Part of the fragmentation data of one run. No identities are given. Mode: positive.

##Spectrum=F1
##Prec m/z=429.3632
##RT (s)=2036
ProductMz;Intensity
98.9830;100
149.0426;2
208.9502;60
318.9179;12
341.0136;7
359.0237;10
361.9558;3
370.9577;8
371.9525;5

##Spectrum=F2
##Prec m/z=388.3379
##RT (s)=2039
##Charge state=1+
ProductMz;Intensity
110.1025;3
192.1383;5
262.1734;3
296.2959;7
314.0748;5
328.2515;7
330.1254;4
343.1931;3
344.0145;4
346.3133;3
347.1511;7
370.2595;27
371.1740;100
379.0981;21

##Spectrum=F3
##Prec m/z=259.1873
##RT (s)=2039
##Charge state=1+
ProductMz;Intensity
156.9578;79
203.1069;41
217.0156;100

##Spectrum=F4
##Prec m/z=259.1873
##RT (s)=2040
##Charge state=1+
ProductMz;Intensity
111.0414;11
129.0562;27
147.0331;100
152.0197;5
175.0357;9
187.1419;6
198.9929;10
201.0960;8
212.8958;8
216.8748;26
221.0890;7
227.1964;18
241.0182;79
242.1328;17

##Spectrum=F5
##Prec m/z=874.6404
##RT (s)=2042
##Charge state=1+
ProductMz;Intensity
184.0312;3
503.0625;2
575.6256;4
656.4950;3
689.6405;100
694.3086;3
754.4897;3
763.3909;3
787.5022;20
788.4469;5
814.6072;2
815.6541;6
856.6028;12
857.4480;6

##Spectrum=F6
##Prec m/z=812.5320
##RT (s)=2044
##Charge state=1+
ProductMz;Intensity
207.9405;71
454.3482;8
605.6687;100
625.6384;7
627.7056;60
645.7274;12
714.5192;33
724.4398;6
725.5527;93
727.5116;15
749.4120;6
753.5298;9
794.6604;19
795.6754;6

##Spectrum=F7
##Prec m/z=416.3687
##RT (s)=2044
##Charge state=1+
ProductMz;Intensity
111.0430;2
119.0841;100
129.0530;3
296.3274;28
297.2751;2
298.3435;4

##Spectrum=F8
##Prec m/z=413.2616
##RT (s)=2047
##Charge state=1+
ProductMz;Intensity
128.9368;4
171.0780;2
255.2321;6
269.1889;8
273.2176;10
301.1013;30
302.1949;3
313.2783;2
329.2712;4
353.2923;4
355.2025;2
395.2111;8
396.2776;3
413.2595;100

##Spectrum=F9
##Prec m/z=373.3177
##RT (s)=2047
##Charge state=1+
ProductMz;Intensity
101.0584;41
102.0614;18
103.0623;8
111.0426;100
112.0458;46
113.0467;10
129.0529;75
130.0562;52
131.0570;20
140.9888;11
187.0939;59
246.9568;42
284.2622;14
363.9550;9

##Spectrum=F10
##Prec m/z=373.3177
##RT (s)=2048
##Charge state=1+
ProductMz;Intensity
129.0806;22
130.0779;13
130.9463;9
147.1044;11
148.0382;15
149.0665;12
241.1939;8
242.2062;19
243.1378;31
259.1529;17
260.1961;82
261.1861;100
355.3520;9
357.1014;20

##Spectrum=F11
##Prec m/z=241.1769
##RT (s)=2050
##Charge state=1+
ProductMz;Intensity
81.1108;7
121.0130;2
123.1065;8
127.0623;4
129.0933;12
135.0570;8
170.1366;5
181.0193;3
198.9695;6
213.2625;4
223.1367;100
224.1783;7

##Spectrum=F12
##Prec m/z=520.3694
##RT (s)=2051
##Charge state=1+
ProductMz;Intensity
133.0841;3
155.0083;5
348.3575;100
366.3680;49
431.0387;2
446.3327;15
502.3576;22
520.3671;23

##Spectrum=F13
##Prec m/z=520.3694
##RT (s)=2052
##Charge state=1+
ProductMz;Intensity
348.3202;4
366.3430;33
446.2757;2
477.3758;4
502.3843;100
503.3175;12

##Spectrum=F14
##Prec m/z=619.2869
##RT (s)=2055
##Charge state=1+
ProductMz;Intensity
361.1408;7
417.2210;7
451.1513;2
473.2600;4
507.2666;10
533.2310;5
563.2597;65
589.2991;100
601.4476;2

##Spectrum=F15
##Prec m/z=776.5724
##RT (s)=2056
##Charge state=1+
ProductMz;Intensity
183.9570;41
591.5103;100
640.2999;12
678.8196;10
691.2898;15
710.2205;9
716.6327;13
731.8307;13
732.7489;13
733.6637;12
740.7222;17
741.5934;10
758.5184;46
759.6494;19

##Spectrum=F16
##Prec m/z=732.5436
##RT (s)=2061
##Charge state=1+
ProductMz;Intensity
184.0314;20
659.3868;4
676.3369;4
715.3951;100
716.2943;3

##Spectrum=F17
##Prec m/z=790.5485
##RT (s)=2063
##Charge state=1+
ProductMz;Intensity
183.9916;5
432.4317;4
505.6086;9
506.3307;10
515.4388;4
591.5847;5
605.6057;100
633.3955;6
667.6099;5
730.5360;7
731.5380;19
754.4385;4
772.7473;16
773.5109;9

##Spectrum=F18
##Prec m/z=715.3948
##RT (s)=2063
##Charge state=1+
ProductMz;Intensity
491.1461;2
547.2084;21
603.2704;100
659.3317;68
715.3942;45

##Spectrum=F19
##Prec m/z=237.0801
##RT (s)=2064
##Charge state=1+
ProductMz;Intensity
116.9666;79
134.9768;10
152.9871;3
195.0334;100
237.0801;7

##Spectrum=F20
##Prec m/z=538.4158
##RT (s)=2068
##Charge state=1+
ProductMz;Intensity
104.1058;100
124.9982;4
149.0428;3
167.9775;3
184.0706;18
269.0949;3
270.0986;3
283.0443;3
299.0576;3
301.0555;3
417.0294;3
520.1765;2
538.4151;42

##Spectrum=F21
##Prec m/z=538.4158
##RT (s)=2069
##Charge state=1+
ProductMz;Intensity
269.1840;8
270.1736;9
281.1395;5
282.1050;6
283.0202;11
452.9433;4
460.4076;5
477.3817;14
478.5634;7
479.5019;5
505.1369;26
520.2798;44
521.1934;100
522.3148;7

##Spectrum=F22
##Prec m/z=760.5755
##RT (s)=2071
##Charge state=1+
ProductMz;Intensity
183.9920;100
184.9293;3
219.0763;11
220.1649;6
281.0577;3
504.1358;4
505.2378;5
547.4044;3
575.6032;12
617.5148;4
675.5983;2
715.4250;3
742.6359;11
743.5604;21

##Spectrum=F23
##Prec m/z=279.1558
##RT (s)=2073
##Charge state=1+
ProductMz;Intensity
134.9858;4
148.9846;21
163.0620;3
167.0504;19
181.1488;4
187.1069;3
204.9598;100
219.0762;5
233.1540;5
243.2089;13
251.1132;3
261.1362;39
262.0647;4
271.2533;4

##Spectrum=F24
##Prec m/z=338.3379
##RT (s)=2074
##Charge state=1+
ProductMz;Intensity
101.1024;3
239.1465;5
252.9992;6
256.3027;100
267.3198;3
278.0562;4
279.1270;4
280.3236;6
292.2648;4
302.3273;3
303.3022;7
310.2858;3
320.2628;26
321.2827;25

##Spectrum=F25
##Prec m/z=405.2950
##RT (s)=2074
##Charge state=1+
ProductMz;Intensity
97.0745;4
106.8996;6
109.0994;6
128.9508;5
139.8350;4
149.0213;100
175.1430;4
218.7612;4
221.1262;4
229.9194;9
267.9792;5
346.8156;6
365.8954;18
398.3100;5

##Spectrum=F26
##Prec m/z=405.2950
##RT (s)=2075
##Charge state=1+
ProductMz;Intensity
113.1475;71
127.0448;64
247.1077;14
261.1711;100
275.1447;67
279.2059;63
289.2065;21
293.1503;26
307.1411;14
321.1441;10
345.0867;12
369.3329;9
387.2436;85
388.3256;24

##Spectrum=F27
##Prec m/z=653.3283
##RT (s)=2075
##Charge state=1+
ProductMz;Intensity
117.0085;100
147.0185;23
184.0707;12
189.0284;53
211.0488;27
241.0590;43
245.0905;59
259.0086;13
323.1720;14
353.1826;46
361.0902;14
383.1932;18
391.1012;28
447.1631;39

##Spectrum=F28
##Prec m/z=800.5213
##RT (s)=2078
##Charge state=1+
ProductMz;Intensity
184.0984;55
592.8027;13
593.5725;33
615.6680;23
617.7534;15
641.5448;16
659.4111;42
713.7770;43
722.6185;13
740.6769;26
741.4492;35
742.4915;16
782.4796;100
783.5614;12

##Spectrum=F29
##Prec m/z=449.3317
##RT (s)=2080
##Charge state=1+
ProductMz;Intensity
242.9358;8
348.7842;7
351.3382;8
362.3510;8
363.9091;9
386.1656;9
393.1680;22
395.2160;6
403.3531;9
407.3306;13
431.3101;100
432.4191;9
433.2879;7
441.7546;7

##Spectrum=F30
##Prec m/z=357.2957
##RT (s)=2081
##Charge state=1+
ProductMz;Intensity
115.0375;25
227.9222;20
237.9177;5
265.9372;3
267.9640;34
268.9903;5
279.9526;3
285.0051;6
286.0074;5
287.0033;29
298.8429;5
316.8539;100
317.8576;4
326.8488;24

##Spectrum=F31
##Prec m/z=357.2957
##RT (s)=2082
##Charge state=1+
ProductMz;Intensity
87.0973;3
115.0610;27
133.0074;21
227.1448;15
245.1287;100
265.2072;3
269.1539;6
283.2264;3
299.1709;3
312.8410;3
315.1143;4
339.2296;19
340.1930;6
348.7290;4

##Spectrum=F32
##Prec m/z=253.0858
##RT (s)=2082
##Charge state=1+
ProductMz;Intensity
95.0846;11
98.9832;9
108.9252;68
109.0996;10
116.9665;51
123.1153;11
132.9612;19
150.9537;19
168.9817;100
193.0007;12
195.0331;37
211.0265;8
229.9204;77
239.9160;18

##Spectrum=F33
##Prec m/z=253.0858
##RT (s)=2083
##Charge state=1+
ProductMz;Intensity
123.1466;5
153.1643;5
169.1567;6
175.1404;10
177.0307;7
179.2234;6
193.0470;39
195.0285;100
197.1179;9
207.2497;12
210.9345;71
217.1232;25
225.1792;7
235.2247;97

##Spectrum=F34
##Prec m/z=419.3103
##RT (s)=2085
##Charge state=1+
ProductMz;Intensity
94.8689;6
117.0685;17
128.9531;9
135.0789;6
149.0215;100
213.8985;7
238.9144;7
274.7317;5
353.3210;8
388.1548;7
397.1083;7
419.3098;12

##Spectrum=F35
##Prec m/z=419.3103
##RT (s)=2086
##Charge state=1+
ProductMz;Intensity
127.0930;47
149.0323;14
221.1754;3
265.3022;9
275.1399;100
293.1545;34
334.1958;4
334.9394;4
359.1369;5
375.2495;7
383.3389;4
387.3417;3
401.3231;23
402.3167;15

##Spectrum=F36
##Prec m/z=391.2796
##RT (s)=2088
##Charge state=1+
ProductMz;Intensity
71.0878;6
113.0604;26
148.9428;77
166.9433;18
261.0768;21
279.0814;100
373.4118;3

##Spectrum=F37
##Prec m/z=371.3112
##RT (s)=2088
ProductMz;Intensity
101.0584;6
111.0426;16
116.9664;13
129.0529;16
147.0634;3
192.8953;2
195.0333;100
266.9954;5
268.9459;7
285.0059;30
310.9925;8
329.0027;9
353.0397;3
355.0652;38

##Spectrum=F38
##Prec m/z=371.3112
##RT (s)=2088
ProductMz;Intensity
129.0060;10
147.0183;9
241.0928;12
259.1528;41
329.0909;7
353.1510;3
355.0571;100

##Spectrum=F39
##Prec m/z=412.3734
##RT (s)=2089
ProductMz;Intensity
255.2061;12
272.2355;20
301.1470;7
312.2914;100
313.3070;3
356.3266;8
394.3811;5
395.3337;6

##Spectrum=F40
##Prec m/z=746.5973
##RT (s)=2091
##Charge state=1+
ProductMz;Intensity
183.9873;100
339.2869;3
522.3989;5
547.3378;3
561.5497;3
605.5720;24
661.0780;2
688.4077;2
703.3634;2
728.5228;13
729.6375;9

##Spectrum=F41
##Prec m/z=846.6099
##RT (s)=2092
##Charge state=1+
ProductMz;Intensity
562.0605;5
564.2332;4
661.6068;100
687.5305;2
726.5498;3
759.5320;9
762.6222;2
786.6704;3
787.5352;4
810.6898;4
811.4698;2
814.6111;2
828.6112;17
829.8253;4

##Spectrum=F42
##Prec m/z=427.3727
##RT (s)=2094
ProductMz;Intensity
99.1158;2
101.0585;40
111.0426;100
129.0529;83
147.0634;6
269.2072;15
301.1378;5
315.1527;5

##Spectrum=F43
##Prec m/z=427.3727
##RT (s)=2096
ProductMz;Intensity
111.0380;4
128.9882;16
141.1417;2
269.1353;100
287.1487;23
367.3049;2
409.2730;6
410.2685;3

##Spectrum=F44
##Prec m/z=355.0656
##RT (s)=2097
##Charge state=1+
ProductMz;Intensity
175.1087;12
176.1367;5
255.2063;7
267.0145;100
268.0754;7
281.3392;6
285.1073;5
292.1830;4
295.2226;7
309.2336;5
319.3764;5
336.4037;7
337.1989;46
338.2977;11

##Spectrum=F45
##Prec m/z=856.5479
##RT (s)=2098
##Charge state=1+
ProductMz;Intensity
184.1007;29
552.4045;6
574.3502;9
638.4792;24
671.6622;9
713.3652;11
754.5294;9
769.5076;100
770.5458;13
771.5533;33
796.7808;6
797.5460;11
812.4042;7
838.6818;25

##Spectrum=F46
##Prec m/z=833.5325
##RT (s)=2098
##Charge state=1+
ProductMz;Intensity
107.0478;64
163.1094;100
184.0706;31
185.0740;3
213.0880;18
219.1709;80
334.1736;2
380.1760;12
440.2117;3
486.2163;28
498.2155;22
546.2504;6
592.2559;19
746.4692;21

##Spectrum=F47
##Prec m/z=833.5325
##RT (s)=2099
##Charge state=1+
ProductMz;Intensity
355.1353;4
356.1055;4
486.2728;3
591.1755;3
592.2717;81
592.9541;2
647.0912;4
648.2788;100
649.2130;4
704.2865;41
745.5800;4
746.6301;19
772.7556;3
815.4684;4

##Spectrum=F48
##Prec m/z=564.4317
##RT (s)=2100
ProductMz;Intensity
104.1057;100
124.9981;5
133.0840;4
184.0706;24
564.4301;25

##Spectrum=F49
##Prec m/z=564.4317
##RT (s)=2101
ProductMz;Intensity
371.0271;10
477.3694;12
479.1342;5
503.4042;10
504.2331;6
505.3275;8
507.0957;5
520.8322;5
523.2379;4
533.6779;5
546.3495;31
547.3831;100
548.4327;12
556.1895;4

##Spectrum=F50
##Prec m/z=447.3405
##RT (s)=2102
ProductMz;Intensity
99.0271;12
141.1525;53
148.9990;14
228.1677;19
289.0979;67
293.1194;12
307.1143;25
343.2141;12
365.0948;12
387.1466;14
389.2537;20
391.0607;13
429.2208;58
431.2177;100

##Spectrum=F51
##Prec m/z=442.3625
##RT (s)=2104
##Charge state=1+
ProductMz;Intensity
219.1871;9
270.2871;43
288.2671;14
313.2987;54
330.3408;10
358.1433;9
369.0898;100
369.7041;10
381.9766;15
383.1518;11
384.3639;18
401.2768;9
424.4105;56
425.3033;92

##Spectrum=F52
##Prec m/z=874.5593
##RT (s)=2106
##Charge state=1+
ProductMz;Intensity
506.2534;5
590.2166;8
592.1168;4
689.7109;100
777.1736;3
787.5857;48
788.6786;6
789.5682;7
811.8917;4
816.1294;11
837.9418;8
846.9678;3
856.6055;12
857.6644;8

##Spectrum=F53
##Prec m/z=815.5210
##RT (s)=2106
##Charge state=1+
ProductMz;Intensity
120.9643;9
184.0706;100
185.0743;8
207.9954;5
311.2535;14
385.2686;8
407.2494;10
431.2098;7
505.2231;11
583.9789;2

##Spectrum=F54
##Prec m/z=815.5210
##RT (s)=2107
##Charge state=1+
ProductMz;Intensity
184.0747;19
219.2398;6
407.4705;13
431.1565;35
433.2054;7
469.3617;7
505.2269;100
630.5968;19
677.2885;6
728.6055;15
771.4855;8
779.7196;5
797.6471;51
798.6206;26

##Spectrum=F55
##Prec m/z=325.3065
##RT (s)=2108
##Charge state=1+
ProductMz;Intensity
91.0531;27
95.0844;46
97.1000;24
109.0997;42
111.1152;12
123.1151;31
137.1304;18
222.9736;18
223.9753;30
233.1614;66
257.2438;25
264.9801;20
265.0022;41
265.9849;100

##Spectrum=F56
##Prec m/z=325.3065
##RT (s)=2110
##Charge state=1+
ProductMz;Intensity
69.0603;36
97.0838;11
151.1832;11
195.0255;12
205.2355;11
233.2155;20
235.2244;16
255.2612;16
257.3043;100
265.0244;27
267.2055;22
289.2789;16
307.2433;76
308.1325;14

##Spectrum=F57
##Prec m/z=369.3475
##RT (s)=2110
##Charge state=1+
ProductMz;Intensity
95.0844;6
109.0998;8
135.1151;13
147.1149;14
149.0429;7
149.1305;6
161.1304;14
175.1457;7
215.1765;6
243.2074;7
259.2384;7
324.3219;15
327.0738;11
369.3477;100

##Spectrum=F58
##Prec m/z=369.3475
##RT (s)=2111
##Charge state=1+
ProductMz;Intensity
135.0457;52
147.0279;53
161.1108;54
175.0933;43
203.1458;41
229.1039;43
233.1456;77
243.1761;94
257.2673;45
259.2005;74
273.2169;48
281.0371;100
287.3370;85
327.0347;61

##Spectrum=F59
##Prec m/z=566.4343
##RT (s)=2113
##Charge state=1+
ProductMz;Intensity
369.4237;100
371.0893;5
482.2457;5
507.1795;7
508.3004;8
509.2216;4
521.9606;6
523.5615;5
531.3104;4
534.6180;4
544.2798;5
548.0093;9
549.0934;49
550.0988;5

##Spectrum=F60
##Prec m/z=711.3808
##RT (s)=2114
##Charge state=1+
ProductMz;Intensity
184.1035;9
571.4702;30
591.7230;10
612.6425;18
613.4701;32
626.4418;16
629.3550;9
651.3550;47
652.6096;21
653.4833;100
667.4822;11
675.4292;14
693.4930;41
694.3612;24

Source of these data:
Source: Homo sapiens
Instrument: LTQ Orbitrap Velos
Preparation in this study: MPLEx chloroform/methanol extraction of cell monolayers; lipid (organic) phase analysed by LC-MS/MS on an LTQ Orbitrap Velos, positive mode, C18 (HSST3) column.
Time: 24 h
Strain: Calu-3
Material: cultured lung cells, lipid extract
Treatment: mock infection
Method: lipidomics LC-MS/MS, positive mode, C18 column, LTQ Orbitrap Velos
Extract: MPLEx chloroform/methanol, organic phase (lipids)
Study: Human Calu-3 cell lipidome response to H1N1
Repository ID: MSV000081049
